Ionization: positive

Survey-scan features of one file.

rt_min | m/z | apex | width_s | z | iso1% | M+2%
4.65 | 594.110 | 4.2e1 | 4 | - | - | -
4.65 | 137.064 | 3.7e1 | 3 | - | - | -
4.65 | 543.149 | 3.6e1 | 2 | - | - | -
4.66 | 609.135 | 8.3e1 | 5 | - | - | -
4.66 | 346.199 | 4.3e1 | 2 | - | - | -
4.66 | 350.195 | 1.4e1 | 3 | - | - | -
4.68 | 949.100 | 5.5e1 | 3 | - | - | -
4.68 | 547.021 | 3.7e1 | 4 | - | - | -
4.68 | 788.135 | 2.2e1 | 4 | - | - | -
4.69 | 501.017 | 6.9e1 | 3 | - | - | -
4.69 | 448.449 | 5.5e1 | 4 | - | - | -
4.70 | 381.080 | 8.4e1 | 3 | - | - | -
4.70 | 411.080 | 8.3e1 | 5 | - | - | -
4.70 | 448.618 | 8.0e1 | 4 | - | - | -
4.70 | 449.452 | 6.7e1 | 3 | - | - | -
4.70 | 448.754 | 6.6e1 | 3 | - | - | -
4.71 | 1409.166 | 5.6e1 | 2 | - | - | -
4.72 | 963.088 | 6.7e1 | 3 | - | - | -
4.72 | 462.085 | 1.9e1 | 4 | - | - | -
4.74 | 698.682 | 3.0e1 | 6 | - | - | -
4.75 | 434.093 | 3.1e1 | 2 | - | - | -
4.76 | 158.002 | 3.2e1 | 8 | - | - | -
4.77 | 128.957 | 4.1e1 | 6 | - | - | -
4.77 | 699.015 | 3.2e1 | 3 | - | - | -
4.77 | 343.109 | 1.4e1 | 5 | - | - | -
4.79 | 177.057 | 4.3e1 | 6 | - | - | -
4.79 | 552.275 | 1.8e1 | 2 | - | - | -
4.79 | 112.022 | 1.7e1 | 9 | - | - | -
4.81 | 207.063 | 5.4e1 | 3 | - | - | -
4.81 | 130.972 | 5.3e1 | 18 | - | - | -
4.82 | 141.961 | 3.5e1 | 9 | - | - | -
4.84 | 576.025 | 2.9e1 | 4 | - | - | -
4.85 | 1008.145 | 3.1e1 | 3 | - | - | -
4.85 | 860.055 | 2.7e1 | 3 | 1 | 63 | -
4.85 | 571.046 | 1.9e1 | 4 | - | - | -
4.86 | 331.503 | 7.9e1 | 3 | - | - | -
4.86 | 492.102 | 5.1e1 | 3 | - | - | -
4.86 | 515.076 | 3.8e1 | 4 | - | - | -
4.87 | 332.606 | 5.8e1 | 3 | - | - | -
4.87 | 332.516 | 4.0e1 | 4 | - | - | -
4.87 | 496.656 | 3.7e1 | 4 | - | - | -
4.87 | 1301.160 | 2.8e1 | 3 | - | - | -
4.87 | 1511.273 | 2.0e1 | 3 | - | - | -
4.87 | 1971.343 | 1.7e1 | 2 | - | - | -
4.87 | 547.013 | 1.5e1 | 5 | - | - | -
4.88 | 1757.309 | 4.3e1 | 4 | - | - | -
4.88 | 770.172 | 3.1e1 | 2 | - | - | -
4.89 | 1541.288 | 3.9e1 | 3 | - | - | -
4.89 | 1154.100 | 3.2e1 | 2 | - | - | -
4.90 | 824.063 | 7.6e1 | 3 | - | - | -
4.90 | 825.078 | 6.8e1 | 5 | 1 | 45 | -
4.90 | 793.124 | 3.8e1 | 3 | - | - | -
4.90 | 596.126 | 2.1e1 | 3 | - | - | -
4.91 | 347.065 | 6.8e1 | 3 | - | - | -
4.91 | 509.099 | 3.3e1 | 5 | - | - | -
4.91 | 447.114 | 3.2e1 | 3 | - | - | -
4.92 | 364.209 | 4.9e1 | 3 | - | - | -
4.92 | 177.057 | 3.5e1 | 7 | - | - | -
4.93 | 158.006 | 3.1e1 | 13 | - | - | -
4.94 | 127.044 | 1.5e1 | 4 | - | - | -
4.95 | 499.103 | 1.6e1 | 4 | - | - | -
4.96 | 115.970 | 1.4e1 | 11 | - | - | -
4.97 | 433.107 | 1.6e1 | 3 | - | - | -
4.97 | 102.022 | 1.4e1 | 5 | - | - | -
4.98 | 565.129 | 3.1e1 | 7 | - | - | -
5.01 | 186.956 | 2.8e1 | 12 | - | - | -
5.01 | 946.224 | 2.6e1 | 3 | - | - | -
5.01 | 190.090 | 1.4e1 | 2 | - | - | -
5.03 | 641.158 | 6.8e1 | 3 | - | - | -
5.05 | 237.108 | 4.9e1 | 4 | - | - | -
5.05 | 565.114 | 2.2e1 | 5 | - | - | -
5.05 | 449.134 | 2.1e1 | 3 | - | - | -
5.07 | 128.955 | 5.3e1 | 41 | - | - | -
5.07 | 158.004 | 2.9e1 | 15 | - | - | -
5.07 | 451.122 | 1.7e1 | 7 | - | - | -
5.07 | 937.197 | 3.7e1 | 4 | - | - | -
5.09 | 469.064 | 2.1e1 | 4 | - | - | -
5.09 | 645.101 | 1.6e1 | 3 | - | - | -
5.10 | 654.138 | 4.7e1 | 3 | - | - | -
5.11 | 207.059 | 6.7e1 | 5 | - | - | -
5.11 | 103.045 | 4.9e1 | 3 | - | - | -
5.12 | 493.101 | 8.0e1 | 4 | 1 | 38 | -
5.12 | 479.104 | 7.4e1 | 3 | - | - | -
5.12 | 111.985 | 1.5e1 | 8 | - | - | -
5.13 | 717.122 | 3.3e1 | 3 | - | - | -
5.14 | 102.016 | 1.9e1 | 7 | - | - | -
5.14 | 531.222 | 1.3e1 | 5 | - | - | -
5.16 | 802.186 | 6.7e1 | 2 | - | - | -
5.16 | 111.024 | 3.2e1 | 18 | - | - | -
5.17 | 655.159 | 1.6e1 | 3 | - | - | -
5.18 | 477.118 | 5.1e1 | 6 | - | - | -
5.18 | 907.193 | 2.8e1 | 4 | - | - | -
5.18 | 115.969 | 1.5e1 | 8 | - | - | -
5.19 | 938.188 | 4.9e1 | 4 | - | - | -
5.20 | 451.125 | 5.7e1 | 4 | - | - | -
5.20 | 515.213 | 4.8e1 | 3 | - | - | -
5.20 | 325.122 | 4.5e1 | 3 | - | - | -
5.20 | 433.097 | 4.5e1 | 3 | - | - | -
5.20 | 578.096 | 3.9e1 | 3 | - | - | -
5.20 | 775.156 | 2.0e1 | 4 | - | - | -
